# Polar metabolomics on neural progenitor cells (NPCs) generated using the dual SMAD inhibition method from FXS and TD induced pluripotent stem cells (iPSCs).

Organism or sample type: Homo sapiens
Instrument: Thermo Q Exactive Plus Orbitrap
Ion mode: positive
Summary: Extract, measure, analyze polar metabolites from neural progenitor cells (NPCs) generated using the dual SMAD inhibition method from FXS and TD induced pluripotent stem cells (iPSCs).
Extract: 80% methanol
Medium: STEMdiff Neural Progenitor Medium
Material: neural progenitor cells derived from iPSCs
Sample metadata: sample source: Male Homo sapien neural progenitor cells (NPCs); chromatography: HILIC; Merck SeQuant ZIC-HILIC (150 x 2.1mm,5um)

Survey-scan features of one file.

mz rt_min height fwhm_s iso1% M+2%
194.084 8.61 2.5e5 10 - -
166.086 8.61 2.2e5 18 - -
148.939 8.61 1.8e5 7 - -
147.190 8.61 1.7e5 10 - -
118.066 8.63 5.4e5 10 - -
263.049 8.63 4.5e5 25 - -
340.028 8.63 3.4e5 6 - -
220.081 8.63 2.4e5 8 - -
118.069 8.63 1.7e5 10 - -
148.052 8.65 5.6e5 8 - -
148.042 8.65 4.1e5 11 - -
148.049 8.65 2.9e5 8 - -
198.053 8.68 6.5e5 13 - -
166.026 8.68 5.4e5 11 - -
140.082 8.68 2.9e5 238 - -
91.055 8.70 2.3e5 17 - -
264.047 8.72 4.4e5 35 - -
390.124 8.72 3.2e5 16 - -
71.073 8.72 2.5e5 13 - -
124.041 8.72 1.7e5 27 - -
176.103 8.75 4.6e5 14 - -
184.681 8.75 2.7e5 16 - -
98.060 8.75 2.5e5 20 - -
449.088 8.75 2.5e5 17 - -
386.112 8.75 2.3e5 10 - -
80.973 8.75 2.2e5 11 - -
469.656 8.77 5.6e5 8 - -
592.161 8.77 2.9e5 13 - -
91.784 8.77 2.6e5 10 - -
74.024 8.77 1.7e5 11 - -
367.158 8.79 6.0e5 11 - -
159.076 8.79 2.6e5 18 - -
405.095 8.79 2.5e5 11 - -
286.591 8.79 2.4e5 11 - -
116.034 8.82 3.4e5 14 - -
183.468 8.82 1.9e5 8 - -
297.588 8.84 3.6e5 14 - -
265.080 8.84 3.2e5 16 - -
339.080 8.86 2.3e5 6 - -
284.032 8.89 4.3e5 23 - -
378.068 8.89 3.8e5 7 - -
246.156 8.89 1.5e5 10 - -
336.140 8.91 5.3e5 10 - -
358.122 8.91 4.7e5 10 - -
173.021 8.91 4.1e5 10 - -
235.092 8.91 2.5e5 9 - -
203.223 8.91 1.4e5 4 - -
262.139 8.91 1.2e5 4 - -
148.097 8.91 1.2e5 6 - -
290.171 8.91 1.1e5 9 - -
244.165 8.91 1.0e5 7 - -
156.073 8.91 9.1e4 11 - -
271.103 8.93 2.1e5 13 - -
260.074 8.93 1.8e5 6 - -
346.047 8.93 1.4e5 7 - -
664.116 8.93 7.8e4 10 - -
292.102 8.96 2.9e5 10 - -
89.108 8.96 2.4e5 11 - -
238.092 8.96 2.3e5 10 - -
228.037 8.96 2.0e5 10 - -
611.103 8.96 1.7e5 10 - -
285.119 8.96 1.2e5 10 - -
70.066 8.96 1.0e5 10 - -
218.150 8.96 8.0e4 6 - -
148.074 8.96 7.6e4 18 - -
315.272 8.96 7.2e4 139 - -
417.091 8.98 3.2e5 9 - -
124.041 8.98 2.0e5 30 - -
450.018 8.98 1.8e5 7 - -
134.081 8.98 1.3e5 16 - -
158.081 8.98 1.2e5 76 - -
154.097 8.98 1.2e5 21 - -
439.072 8.98 1.1e5 7 - -
470.143 9.01 3.0e5 11 - -
110.027 9.01 1.5e5 27 - -
791.154 9.01 1.3e5 18 - -
276.166 9.01 1.1e5 7 - -
306.075 9.01 9.8e4 9 - -
519.179 9.01 6.0e4 11 - -
340.028 9.03 3.5e5 23 - -
431.072 9.03 3.3e5 10 - -
308.065 9.03 2.2e5 11 - -
428.178 9.03 1.6e5 13 - -
455.076 9.03 1.5e5 11 - -
136.048 9.03 1.4e5 13 - -
639.072 9.03 1.2e5 9 - -
128.082 9.03 9.2e4 37 - -
312.002 9.03 9.0e4 10 - -
123.058 9.03 8.0e4 10 - -
214.099 9.03 7.0e4 9 - -
544.457 9.03 5.7e4 33 - -
345.140 9.03 5.5e4 6 - -
445.060 9.05 4.9e5 9 - -
508.171 9.05 2.6e5 14 - -
483.046 9.05 1.8e5 9 - -
249.999 9.05 1.4e5 7 - -
325.043 9.05 1.4e5 11 - -
634.114 9.05 1.3e5 6 - -
275.039 9.05 1.3e5 10 - -
316.065 9.05 7.7e4 7 - -
175.090 9.05 7.6e4 142 - -
143.040 9.05 6.1e4 26 - -
290.020 9.08 6.3e5 11 - -
819.124 9.08 3.2e5 10 51 -
519.127 9.08 2.6e5 11 - -
213.040 9.08 2.6e5 10 - -
205.082 9.08 1.7e5 23 - -
237.996 9.08 1.3e5 14 - -
195.016 9.08 1.2e5 9 - -
97.029 9.08 9.3e4 14 - -
211.133 9.08 7.5e4 94 - -
225.196 9.08 6.5e4 13 - -
106.087 9.08 6.1e4 43 - -
191.092 9.08 5.2e4 16 - -
405.009 9.10 5.7e5 13 - -
422.036 9.10 5.4e5 11 - -
112.051 9.10 4.0e5 19 - -
616.045 9.10 2.3e5 10 - -
625.116 9.10 1.8e5 10 - -
841.105 9.10 1.7e5 10 - -
415.138 9.10 1.5e5 9 - -
208.100 9.10 1.4e5 30 - -
172.072 9.10 1.4e5 16 - -
273.119 9.10 1.1e5 13 - -
415.122 9.10 9.4e4 7 - -
116.053 9.10 6.8e4 195 - -
96.045 9.12 2.8e5 19 - -
168.066 9.12 2.8e5 11 - -
498.219 9.12 2.5e5 11 - -
100.022 9.12 1.6e5 13 - -
82.014 9.12 1.2e5 33 - -
304.114 9.12 1.2e5 14 - -
404.022 9.12 1.2e5 7 - -
133.097 9.12 7.2e4 86 - -
257.153 9.12 7.1e4 23 - -
311.090 9.12 5.9e4 6 - -
198.112 9.12 5.1e4 17 - -
324.059 9.15 4.9e5 10 - -
260.053 9.15 2.4e5 10 - -
239.031 9.15 1.7e5 10 - -
397.145 9.15 1.6e5 10 - -
168.123 9.15 7.0e4 17 - -
615.154 9.17 2.4e5 11 - -
190.107 9.17 1.9e5 199 - -
653.147 9.17 1.6e5 13 - -
388.181 9.17 1.4e5 19 - -
248.982 9.17 1.0e5 9 - -
211.084 9.17 7.7e4 10 - -
140.071 9.17 5.4e4 11 - -
164.115 9.17 4.7e4 6 - -
159.109 9.17 3.9e4 19 - -
114.092 9.19 6.5e5 27 - -
276.119 9.19 4.4e5 17 - -
262.103 9.19 4.0e5 11 - -
214.969 9.19 2.5e5 9 - -
88.113 9.19 2.3e5 64 - -
652.053 9.19 1.9e5 10 - -
376.053 9.19 1.4e5 9 - -
138.066 9.19 1.2e5 198 - -
426.991 9.19 9.1e4 14 - -
646.043 9.19 7.5e4 16 - -
170.093 9.19 7.4e4 50 - -
138.103 9.19 6.6e4 103 - -
209.154 9.19 5.7e4 10 - -
211.096 9.19 5.3e4 7 - -
239.106 9.22 3.1e5 38 - -
304.100 9.22 2.2e5 13 - -
107.061 9.22 1.5e5 46 - -
267.174 9.22 1.2e5 30 - -
270.964 9.22 7.2e4 6 - -
215.154 9.22 7.0e4 10 - -
122.007 9.22 6.6e4 7 - -
126.103 9.22 6.0e4 19 - -
157.170 9.22 5.7e4 27 - -
187.108 9.22 5.4e4 23 - -
326.096 9.22 4.5e4 10 - -
191.066 9.24 4.2e5 16 - -
139.018 9.24 2.8e5 51 - -
204.134 9.24 2.6e5 11 - -
128.954 9.24 1.1e5 10 - -
111.075 9.24 1.0e5 14 - -
279.093 9.24 9.7e4 36 - -
153.091 9.24 7.2e4 39 - -
126.092 9.24 6.7e4 16 - -
193.108 9.24 5.3e4 14 - -
85.040 9.24 5.0e4 11 - -
186.112 9.24 4.8e4 11 - -
365.105 9.27 2.9e5 10 - -
346.048 9.27 2.2e5 10 - -
125.038 9.27 1.9e5 36 - -
250.051 9.27 1.7e5 13 - -
190.993 9.27 1.2e5 6 - -
129.139 9.27 1.1e5 7 - -
414.161 9.27 1.0e5 11 - -
165.068 9.27 9.3e4 29 - -
275.171 9.27 8.8e4 7 - -
169.058 9.27 8.4e4 6 - -
226.123 9.27 5.9e4 14 - -
146.165 9.29 4.9e5 10 - -
185.990 9.29 3.8e5 9 - -
89.108 9.29 3.0e5 10 - -
234.077 9.29 2.5e5 11 - -
436.142 9.29 2.4e5 7 - -
347.074 9.29 2.1e5 7 - -
241.985 9.29 2.0e5 7 - -
218.150 9.29 1.5e5 6 - -
262.151 9.29 1.2e5 9 - -
203.223 9.29 9.8e4 9 - -
568.185 9.29 9.8e4 10 - -
349.054 9.29 9.7e4 11 - -
157.074 9.29 9.3e4 17 - -
253.008 9.29 7.2e4 10 - -
227.064 9.29 6.7e4 6 - -
137.046 9.29 6.3e4 10 - -
82.066 9.29 5.4e4 13 - -
144.077 9.29 4.3e4 19 - -
277.139 9.31 4.1e5 10 - -
327.009 9.31 2.9e5 9 - -
364.994 9.31 2.2e5 6 - -
205.035 9.31 2.2e5 14 - -
205.022 9.31 2.1e5 9 - -
187.071 9.31 2.0e5 14 - -
246.049 9.31 1.7e5 7 - -
347.167 9.31 1.4e5 7 - -
385.059 9.31 1.3e5 7 - -
303.178 9.31 1.2e5 7 - -
468.029 9.31 1.0e5 7 - -
312.178 9.31 8.3e4 6 - -
201.964 9.31 5.6e4 9 - -
343.012 9.34 4.8e5 9 - -
220.004 9.34 4.4e5 10 - -
120.966 9.34 3.0e5 13 - -
325.092 9.34 3.0e5 9 - -
446.046 9.34 2.6e5 9 - -
466.021 9.34 2.5e5 7 - -
232.140 9.34 1.4e5 9 - -
179.982 9.34 1.4e5 11 - -
488.003 9.34 1.2e5 7 - -
353.114 9.34 1.1e5 6 - -
112.112 9.34 7.1e4 16 - -
353.062 9.34 6.8e4 11 - -
289.162 9.34 6.8e4 10 - -
424.064 9.36 6.1e5 9 - -
250.086 9.36 1.4e5 224 - -
565.083 9.36 1.3e5 6 - -
302.999 9.36 1.0e5 6 - -
402.992 9.36 8.3e4 6 - -
113.060 9.36 4.4e4 6 - -
422.978 9.39 3.4e5 7 - -
532.187 9.39 2.2e5 10 - -
400.145 9.39 2.1e5 14 - -
589.029 9.39 1.8e5 7 - -
444.960 9.39 1.7e5 6 - -
500.968 9.39 1.4e5 6 - -
321.952 9.39 1.2e5 6 - -
469.106 9.39 1.1e5 7 - -
146.154 9.39 4.3e4 16 - -
299.970 9.41 3.9e5 6 - -
545.987 9.41 2.7e5 9 - -
401.918 9.41 1.6e5 7 - -
567.969 9.41 9.8e4 6 - -
400.976 9.41 8.8e4 9 - -
283.967 9.41 6.7e4 13 - -
105.070 9.41 6.0e4 14 - -
439.903 9.41 5.0e4 9 - -
502.945 9.43 6.6e5 7 - -
379.936 9.43 4.2e5 11 - -
524.927 9.43 2.0e5 7 - -
457.926 9.43 1.5e5 9 - -
173.128 9.43 5.9e4 11 - -
562.911 9.43 5.8e4 6 - -
481.884 9.46 4.6e5 11 - -
138.055 9.46 3.1e5 14 - -
310.096 9.46 1.2e5 27 - -
200.201 9.46 6.8e4 188 - -
308.072 9.46 5.9e4 30 - -
81.070 9.46 4.2e4 9 - -
99.044 9.46 4.0e4 19 - -
204.087 9.48 4.8e5 14 - -
221.077 9.48 2.0e5 13 - -
519.869 9.48 1.5e5 11 - -
503.867 9.48 4.4e4 11 - -
101.035 9.48 4.2e4 16 - -
235.092 9.50 3.4e5 13 - -
599.836 9.50 2.5e5 10 - -
217.082 9.50 2.4e5 13 - -
263.124 9.50 2.2e5 13 - -
461.918 9.50 1.7e5 20 - -
146.980 9.50 1.6e5 27 - -
140.011 9.50 1.6e5 11 - -
353.920 9.50 1.2e5 16 - -
311.090 9.50 1.1e5 23 - -
233.059 9.50 9.5e4 31 - -
238.180 9.50 8.3e4 50 - -
621.818 9.50 7.5e4 10 - -
402.056 9.50 6.4e4 10 - -
174.149 9.50 6.3e4 23 - -
165.077 9.50 5.5e4 26 - -
794.702 9.50 5.4e4 11 - -
168.138 9.50 5.1e4 26 - -
194.154 9.50 4.8e4 9 - -
560.470 9.50 4.5e4 14 - -
433.887 9.53 3.6e5 11 - -
144.982 9.53 3.1e5 26 - -
476.827 9.53 2.4e5 16 - -
248.087 9.53 2.2e5 11 - -
311.164 9.53 1.6e5 50 - -
654.770 9.53 1.4e5 16 - -
288.084 9.53 9.6e4 10 - -
395.877 9.53 8.9e4 10 - -
636.759 9.53 8.3e4 7 - -
653.786 9.53 8.2e4 10 - -
240.054 9.53 7.5e4 16 - -
190.071 9.53 5.8e4 27 - -
198.112 9.53 4.5e4 11 - -
634.783 9.53 4.4e4 10 - -
98.985 9.55 4.2e5 14 - -
414.884 9.55 3.6e5 26 - -
209.059 9.55 2.4e5 17 - -
178.071 9.55 2.3e5 29 - -
556.793 9.55 2.0e5 11 - -
283.019 9.55 2.0e5 19 - -
573.820 9.55 1.8e5 13 - -
396.861 9.55 1.6e5 21 - -
306.095 9.55 1.6e5 20 - -
658.741 9.55 1.2e5 13 - -
454.816 9.55 9.9e4 11 - -
319.161 9.55 5.1e4 9 - -
400.244 9.55 4.5e4 23 - -
109.029 9.58 3.3e5 9 - -
276.155 9.58 2.9e5 13 - -
256.048 9.58 1.2e5 10 - -
305.109 9.58 7.6e4 10 - -
290.146 9.58 7.2e4 9 - -
357.055 9.58 6.1e4 10 - -
616.760 9.58 5.6e4 11 - -
185.117 9.58 4.8e4 6 - -
83.050 9.58 4.4e4 10 - -
389.345 9.58 4.3e4 19 - -
248.076 9.60 4.2e5 21 12 -
106.050 9.60 2.5e5 17 - -
179.049 9.60 1.2e5 44 - -
272.053 9.60 7.8e4 7 - -
219.134 9.60 7.5e4 10 - -
493.854 9.60 5.2e4 13 - -
88.040 9.60 5.1e4 13 - -
500.023 9.60 4.2e4 6 - -
256.928 9.62 4.3e5 24 - -
460.824 9.62 2.0e5 19 - -
578.775 9.62 1.4e5 20 - -
430.862 9.62 1.1e5 24 - -
498.809 9.62 9.2e4 20 - -
171.005 9.62 7.2e4 9 - -
359.931 9.62 4.9e4 17 - -
159.100 9.62 4.7e4 10 - -
456.840 9.65 1.1e5 24 - -
267.064 9.65 7.2e4 11 - -
415.885 9.65 6.8e4 20 - -
239.128 9.65 6.7e4 73 - -
516.426 9.65 6.5e4 178 - -
358.935 9.65 5.4e4 20 - -
638.927 9.65 5.2e4 6 - -
165.091 9.65 4.8e4 14 - -
168.102 9.65 4.2e4 10 - -
319.072 9.67 6.1e5 10 12 -
134.027 9.67 1.2e5 13 - -
341.054 9.67 1.0e5 9 - -
320.020 9.67 6.1e4 17 - -
278.994 9.67 5.5e4 10 - -
153.066 9.67 4.2e4 13 - -
87.092 9.69 5.3e5 97 - -
245.056 9.69 2.2e5 13 - -
220.118 9.69 9.3e4 76 - -
261.037 9.69 7.7e4 20 - -
188.092 9.69 5.3e4 27 - -
240.925 9.69 4.7e4 10 - -
124.112 9.69 3.7e4 9 - -
358.876 9.72 3.0e5 21 - -
243.026 9.72 1.7e5 23 - -
126.128 9.72 5.6e4 31 - -
376.971 9.72 5.0e4 9 - -
105.034 9.72 4.9e4 36 - -
200.165 9.72 4.3e4 20 - -
316.961 9.72 3.9e4 9 - -
166.123 9.72 3.9e4 14 - -
357.934 9.74 3.2e5 29 - -
112.051 9.74 3.0e5 13 - -
292.103 9.74 1.9e5 13 - -
436.866 9.74 1.8e5 20 - -
346.040 9.74 1.7e5 10 - -
262.139 9.74 9.8e4 19 - -
469.050 9.74 9.5e4 9 - -
373.911 9.74 8.8e4 27 - -
316.894 9.74 7.9e4 24 - -
411.114 9.74 7.9e4 7 - -
219.005 9.74 7.3e4 10 - -
132.115 9.74 5.7e4 10 - -
123.081 9.74 5.6e4 23 - -
107.086 9.74 5.4e4 16 - -
82.066 9.74 4.8e4 14 - -
